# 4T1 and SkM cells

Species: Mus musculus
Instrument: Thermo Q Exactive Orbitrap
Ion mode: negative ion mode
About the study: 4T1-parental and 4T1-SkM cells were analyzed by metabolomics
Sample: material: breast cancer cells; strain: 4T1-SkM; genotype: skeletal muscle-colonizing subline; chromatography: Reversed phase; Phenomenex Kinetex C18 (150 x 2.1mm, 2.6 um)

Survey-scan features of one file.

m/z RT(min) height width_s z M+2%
110.898 3.01 3.3e3 4 - -
224.803 3.01 3.1e3 7 - -
93.000 3.01 3.0e3 36 - -
227.793 3.01 2.9e3 7 - -
307.264 3.02 4.8e4 3 1 -
125.899 3.02 1.2e4 3 - -
94.040 3.02 6.7e3 7 - -
150.001 3.02 4.0e3 54 - -
299.044 3.02 2.9e3 7 - -
118.931 3.03 4.0e4 7 - -
211.073 3.03 5.0e3 11 - -
212.094 3.03 4.8e3 13 - -
149.993 3.03 4.6e3 45 - -
240.081 3.03 3.4e3 8 - -
132.922 3.03 3.3e3 9 - -
164.034 3.03 2.7e3 5 - -
613.386 3.03 2.2e3 4 - -
143.990 3.04 4.8e3 20 - -
100.003 3.04 4.3e3 23 - -
130.991 3.04 4.2e3 4 - -
160.910 3.04 3.7e3 45 - -
793.579 3.04 3.3e3 8 - -
185.118 3.04 3.2e3 5 - -
765.556 3.04 2.7e3 4 - -
155.082 3.04 2.4e3 8 - -
404.292 3.04 2.4e3 6 - -
95.552 3.04 2.2e3 5 - -
92.024 3.05 9.3e4 3 - -
107.043 3.05 7.5e4 3 - -
91.029 3.05 3.9e4 4 - -
118.040 3.05 3.5e4 3 - -
110.035 3.05 1.7e4 3 - -
170.046 3.05 1.3e4 10 - -
138.066 3.05 1.3e4 4 - -
82.028 3.05 1.3e4 8 - -
82.040 3.05 1.1e4 3 - -
96.055 3.05 9.8e3 7 - -
130.027 3.05 7.0e3 9 - -
108.055 3.05 6.8e3 10 - -
160.062 3.05 6.1e3 5 - -
237.089 3.05 5.3e3 16 - -
132.038 3.05 5.2e3 9 - -
202.073 3.05 4.3e3 6 - -
148.062 3.05 4.0e3 7 - -
98.035 3.05 3.8e3 7 - -
269.249 3.06 8.0e4 3 1 -
90.008 3.06 5.7e4 2 - -
599.544 3.06 1.1e4 3 1 -
159.030 3.06 1.1e4 4 - -
171.030 3.06 3.8e3 6 - -
780.571 3.06 3.1e3 6 - -
125.899 3.06 9.0e3 3 - -
443.260 3.06 3.8e3 5 - -
157.024 3.06 3.3e3 10 - -
595.422 3.06 2.9e3 8 - -
248.960 3.06 2.3e3 6 - -
379.297 3.07 4.0e3 5 - -
806.584 3.07 3.6e3 20 - -
162.019 3.07 3.5e3 4 - -
822.564 3.07 2.9e3 6 - -
160.942 3.07 2.6e3 5 - -
557.497 3.07 2.5e3 3 - -
161.099 3.08 3.2e3 7 - -
363.250 3.08 2.9e3 4 - -
536.381 3.09 1.6e4 36 - -
885.551 3.09 1.3e4 14 - -
105.959 3.09 1.1e4 54 - -
671.351 3.09 3.3e3 5 - -
571.326 3.09 3.2e3 11 - -
300.101 3.09 3.0e3 6 - -
213.015 3.09 2.9e3 6 - -
223.125 3.09 2.3e3 3 - -
166.993 3.10 2.7e3 12 - -
393.278 3.11 5.9e4 3 1 29
403.306 3.11 5.5e4 3 1 -
333.280 3.12 6.1e3 4 - -
401.326 3.12 5.3e3 2 - -
137.966 3.12 4.0e3 14 - -
202.073 3.12 3.2e3 4 - -
221.081 3.12 3.3e3 14 - -
407.266 3.12 2.9e3 9 - -
599.544 3.13 3.3e4 2 1 -
459.327 3.13 1.2e4 3 1 -
125.899 3.13 1.1e4 6 - -
886.553 3.13 6.1e3 10 - -
337.236 3.13 4.4e3 9 - -
185.154 3.13 3.9e3 14 - -
522.392 3.13 3.9e3 16 - -
351.252 3.13 3.6e3 4 - -
184.937 3.13 3.5e3 9 - -
294.982 3.13 3.1e3 9 - -
329.271 3.13 2.5e3 8 - -
876.507 3.14 4.8e3 17 - -
213.185 3.14 3.7e3 15 - -
201.906 3.14 2.7e3 4 - -
142.050 3.14 2.4e3 4 - -
179.056 3.14 2.3e3 5 - -
131.035 3.15 1.1e5 2 1 4
145.051 3.15 8.9e4 4 - -
92.024 3.15 8.0e4 4 - -
90.008 3.15 6.2e4 3 - -
130.040 3.15 5.9e4 3 1 9
133.051 3.15 5.4e4 5 - -
120.055 3.15 4.4e4 4 - -
157.051 3.15 3.8e4 4 - -
122.035 3.15 3.5e4 2 - -
118.040 3.15 3.4e4 4 - -
120.019 3.15 2.8e4 2 - -
147.030 3.15 2.8e4 2 - -
108.019 3.15 2.7e4 3 - -
91.029 3.15 2.6e4 4 - -
134.035 3.15 2.6e4 3 - -
147.067 3.15 2.6e4 5 - -
109.039 3.15 2.5e4 6 - -
116.024 3.15 2.4e4 3 - -
117.019 3.15 2.2e4 3 - -
104.024 3.15 2.1e4 4 - -
124.050 3.15 2.0e4 6 - -
163.062 3.15 2.0e4 4 - -
170.046 3.15 1.8e4 2 1 -
143.035 3.15 1.7e4 2 - -
65.013 3.15 1.4e4 4 - -
136.050 3.15 1.4e4 4 - -
159.030 3.15 1.3e4 3 - -
161.046 3.15 1.3e4 3 - -
132.019 3.15 1.2e4 2 - -
118.003 3.15 1.0e4 4 - -
173.082 3.15 9.4e3 2 - -
105.044 3.15 9.4e3 4 - -
103.016 3.15 8.9e3 2 - -
94.003 3.15 8.7e3 4 - -
135.030 3.15 8.6e3 3 - -
223.073 3.15 7.7e3 3 - -
156.056 3.15 6.9e3 3 - -
378.304 3.15 4.6e3 9 - -
94.040 3.15 3.9e3 4 - -
165.077 3.15 3.7e3 5 - -
160.051 3.15 3.0e3 4 - -
144.065 3.15 2.8e3 9 - -
551.362 3.15 2.6e3 8 - -
93.008 3.16 2.7e4 4 - -
69.008 3.16 1.5e4 5 - -
65.997 3.16 7.9e3 4 - -
98.035 3.16 4.7e3 9 - -
72.992 3.16 3.2e3 5 - -
295.264 3.17 1.6e4 4 1 -
369.269 3.17 7.6e3 9 - -
136.963 3.17 3.5e3 5 - -
286.084 3.17 2.7e3 7 - -
208.934 3.17 2.6e3 5 - -
213.015 3.17 2.6e3 5 - -
99.924 3.18 1.5e4 24 - -
129.975 3.18 4.3e3 17 - -
371.138 3.18 3.0e3 10 - -
201.957 3.18 2.9e3 3 - -
157.871 3.19 5.6e3 7 - -
307.195 3.19 4.7e3 23 - -
169.958 3.19 4.4e3 31 - -
113.988 3.19 3.0e3 3 - -
344.174 3.19 3.0e3 4 - -
702.542 3.19 2.7e3 3 - -
124.014 3.20 1.2e4 3 - -
108.901 3.21 6.7e3 6 - -
221.103 3.21 4.1e3 12 - -
266.151 3.21 4.1e3 20 - -
78.917 3.21 3.4e3 7 - -
110.898 3.21 3.3e3 9 - -
215.051 3.21 2.9e3 5 - -
572.406 3.21 2.9e3 6 - -
116.962 3.21 2.6e3 16 - -
405.304 3.21 2.5e3 8 - -
647.306 3.21 2.3e3 5 - -
126.904 3.22 6.0e4 52 - -
473.385 3.22 3.0e4 57 - -
459.327 3.22 1.3e4 3 - -
125.899 3.22 9.5e3 4 - -
536.407 3.22 9.1e3 25 - -
246.122 3.22 8.7e3 4 - -
495.302 3.22 5.8e3 6 - -
128.003 3.22 4.2e3 18 - -
255.088 3.22 4.2e3 4 - -
194.048 3.22 4.2e3 18 - -
185.118 3.22 4.0e3 20 - -
212.005 3.22 3.9e3 15 - -
240.081 3.22 3.7e3 5 - -
173.117 3.22 3.4e3 21 - -
116.892 3.22 3.3e3 11 - -
570.331 3.22 3.2e3 20 - -
99.007 3.22 3.2e3 8 - -
156.066 3.22 3.0e3 6 - -
761.561 3.22 2.9e3 7 - -
279.164 3.22 2.8e3 4 - -
111.007 3.22 2.8e3 6 - -
100.924 3.22 2.3e3 4 - -
131.035 3.22 9.5e4 2 - -
130.040 3.22 5.9e4 4 - -
155.035 3.22 2.0e4 3 - -
198.078 3.22 1.2e4 4 - -
161.082 3.22 1.0e4 9 - -
144.043 3.22 5.9e3 5 - -
